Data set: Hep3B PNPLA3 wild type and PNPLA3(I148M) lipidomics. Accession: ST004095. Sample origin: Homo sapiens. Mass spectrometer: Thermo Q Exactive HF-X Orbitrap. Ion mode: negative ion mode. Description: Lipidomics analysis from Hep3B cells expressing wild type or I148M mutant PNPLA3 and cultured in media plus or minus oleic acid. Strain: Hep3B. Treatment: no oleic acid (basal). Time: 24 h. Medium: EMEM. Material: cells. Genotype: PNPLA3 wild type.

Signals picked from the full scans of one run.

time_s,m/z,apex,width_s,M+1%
870,1512.0979,9.1e4,5,-
870,280.9829,7.2e4,79,-
871,776.5570,3.5e5,9,53
871,738.6720,1.9e5,10,-
871,750.5084,1.7e5,7,-
871,825.6501,1.4e5,19,-
871,612.5581,1.4e5,5,-
871,942.4996,1.1e5,12,-
871,751.5277,9.8e4,11,-
871,920.6447,8.8e4,5,-
871,850.5582,8.5e4,12,-
871,949.5204,7.3e4,5,-
871,948.5174,7.2e4,7,-
871,840.6685,6.3e4,13,-
871,297.1619,6.0e4,25,-
872,800.6259,2.6e5,6,-
872,963.5681,1.6e5,24,-
872,1449.8440,1.5e5,7,77
872,1335.8520,1.3e5,4,76
872,839.6520,1.2e5,17,-
872,833.1836,5.9e4,16,-
872,694.5999,1.7e5,7,-
872,916.5678,1.2e5,23,-
872,868.6077,7.6e4,13,-
872,1609.1949,7.5e4,4,-
872,816.6124,7.0e4,13,-
873,1095.8525,1.6e5,35,92
873,214.1345,1.6e5,185,-
873,889.5780,1.4e5,9,-
873,483.4417,7.5e4,10,-
873,1688.2022,6.6e4,15,-
873,248.9526,5.9e4,6,-
873,714.5443,5.9e4,10,-
874,1148.7653,2.1e5,6,74
874,511.4730,6.9e4,63,-
874,581.1376,5.1e4,7,-
874,988.5805,5.0e4,13,-
875,890.5933,3.7e5,10,67
875,1262.7587,1.8e5,7,74
875,206.9722,1.2e5,323,-
876,203.0596,9.4e4,150,-
876,1104.5567,6.9e4,22,-
876,952.6118,6.1e4,5,-
876,942.5678,5.8e4,19,-
876,964.5704,4.7e4,12,-
876,898.5823,4.2e4,5,-
877,688.5889,3.0e5,7,48
877,962.5657,2.5e5,29,-
877,834.5363,6.0e4,10,-
877,302.8311,5.6e4,14,-
877,914.5900,4.4e4,8,-
878,756.5799,1.6e5,7,51
878,1030.5527,1.2e5,14,-
878,984.5556,5.5e4,9,-
878,530.3097,4.7e4,11,-
879,1036.5694,1.4e5,21,60
879,819.5943,1.1e5,26,-
879,1098.5399,6.4e4,25,-
879,834.5248,5.4e4,8,-
879,269.2121,4.0e4,8,-
879,764.5587,1.3e5,8,64
879,991.6334,5.6e4,13,-
879,685.5892,4.9e4,15,-
879,1166.5261,4.0e4,14,-
880,708.6147,8.2e4,6,-
880,401.0822,4.3e4,13,-
881,679.5514,8.4e4,17,-
881,995.6003,4.9e4,13,-
881,215.1285,4.2e4,62,-
881,811.5345,3.8e4,29,-
882,930.5457,7.5e4,7,-
882,776.6017,6.2e4,10,-
882,750.5287,5.3e4,107,-
882,1618.2536,4.3e4,8,-
882,855.5914,3.7e4,35,-
883,862.5582,3.0e5,7,51
883,815.6040,2.4e5,34,-
883,1164.7621,1.7e5,7,56
883,894.6282,1.2e5,7,53
883,650.5723,9.9e4,7,44
883,668.5832,7.0e4,5,-
883,932.5584,4.4e4,14,-
884,897.6314,3.2e5,16,53
884,769.6206,1.7e5,14,43
884,649.5136,1.1e5,34,-
884,811.5814,1.1e5,43,-
884,736.5727,9.2e4,5,-
884,718.5617,6.9e4,4,-
884,648.4692,3.9e4,28,-
885,1423.8278,2.4e5,7,71
885,1397.8510,2.0e5,7,87
885,1309.8341,1.2e5,8,77
885,223.0280,1.2e5,8,-
885,737.5782,8.6e4,11,-
885,239.0593,8.6e4,7,-
885,943.6264,5.7e4,8,-
885,1617.2481,5.0e4,14,-
885,959.6022,4.7e4,15,-
885,1076.8879,4.3e4,9,-
885,229.1441,4.2e4,45,-
885,935.6581,4.1e4,18,-
886,1321.3262,2.4e5,6,119
886,965.6193,8.9e4,16,53
886,629.4431,6.2e4,27,-
886,1168.7566,2.4e5,8,70
886,1389.3151,1.7e5,6,103
886,692.5445,1.4e5,10,47
886,986.7156,7.3e4,11,51
886,313.0783,6.1e4,8,-
886,638.5731,3.9e4,4,-
887,1100.7078,5.6e4,9,90
887,880.6067,4.0e4,18,-
887,835.5330,3.8e4,52,-
888,624.5573,1.7e5,10,38
888,1249.8144,1.1e5,7,66
888,612.5577,7.3e4,7,-
889,680.5453,6.7e4,8,-
889,1135.7194,5.0e4,17,77
889,716.5236,3.8e4,33,-
890,732.5546,1.6e5,8,46
890,876.6247,1.1e5,7,60
891,1306.8434,4.1e4,5,-
893,803.5890,1.8e5,6,-
893,314.1121,3.8e4,27,-
893,1002.7105,4.6e4,5,-
893,685.5058,3.9e4,26,-
894,1219.8040,9.4e4,6,75
894,214.3891,5.9e4,12,-
894,1173.7987,5.1e4,7,-
894,1411.8667,4.3e4,6,88
895,407.1687,7.5e4,19,-
895,750.5864,4.2e4,8,-
896,1246.7644,3.8e5,6,66
896,676.5885,3.6e5,6,44
896,820.6095,2.1e5,20,-
896,1132.7707,1.8e5,6,54
896,866.5895,1.6e5,12,61
896,1314.7528,9.2e4,6,64
896,828.5880,8.0e4,5,-
896,657.4748,7.6e4,23,-
896,220.8771,7.1e4,21,-
896,219.8782,6.9e4,22,-
896,216.8791,6.7e4,20,-
896,825.6370,4.3e4,14,-
897,875.6851,1.1e5,15,64
897,778.6362,1.0e5,34,-
897,1214.7987,4.7e4,7,69
897,221.8783,4.5e4,21,-
897,595.3249,4.3e4,11,-
898,300.0963,1.0e5,25,-
898,806.6446,5.4e4,15,-
899,1038.6767,6.8e4,7,83
900,782.5702,1.1e5,7,52
900,752.5604,4.8e4,8,71
900,218.8775,4.1e4,23,-
901,840.6573,3.8e5,7,50
901,774.5866,1.3e5,6,45
901,892.6063,1.1e5,11,46
901,1006.7047,6.3e4,11,56
901,884.5600,3.7e4,11,80
902,872.6830,1.9e5,6,63
902,821.6132,1.1e5,14,-
902,706.5991,7.9e4,6,37
902,974.5329,6.7e4,7,51
902,900.5296,6.5e4,7,53
902,867.6330,4.2e4,13,-
902,968.5174,4.2e4,7,-
903,838.5582,3.5e5,9,50
903,1482.9043,7.3e4,6,79
904,911.6483,2.6e5,19,-
904,906.5452,1.2e5,8,52
904,1161.7349,1.1e5,14,73
904,979.6342,9.4e4,15,-
904,866.6309,7.8e4,17,39
904,1042.5201,3.7e4,5,-
904,1449.8430,1.1e5,6,69
904,783.6365,1.1e5,15,51
905,870.5632,1.2e5,6,45
905,874.6762,6.7e4,15,-
905,751.5169,5.1e4,14,-
905,973.6166,3.8e4,15,-
906,912.6510,1.4e5,19,30
906,980.6376,4.5e4,17,-
906,938.5501,4.0e4,7,-
907,248.9726,2.3e5,123,-
907,794.6112,1.6e5,5,48
907,650.5727,1.3e5,7,39
908,1194.7733,3.7e5,6,74
908,726.6244,2.7e5,5,57
908,1347.8111,7.7e4,5,70
908,1262.7602,6.7e4,5,-
908,872.5648,6.5e4,42,-
908,681.6202,6.1e4,5,-
908,474.2859,4.7e4,16,-
908,1047.6223,4.5e4,15,-
908,1148.7747,4.2e4,5,80
908,493.4625,3.9e4,10,-
908,309.1711,3.9e4,12,-
909,784.5864,3.2e5,14,61
909,453.4313,2.7e5,12,-
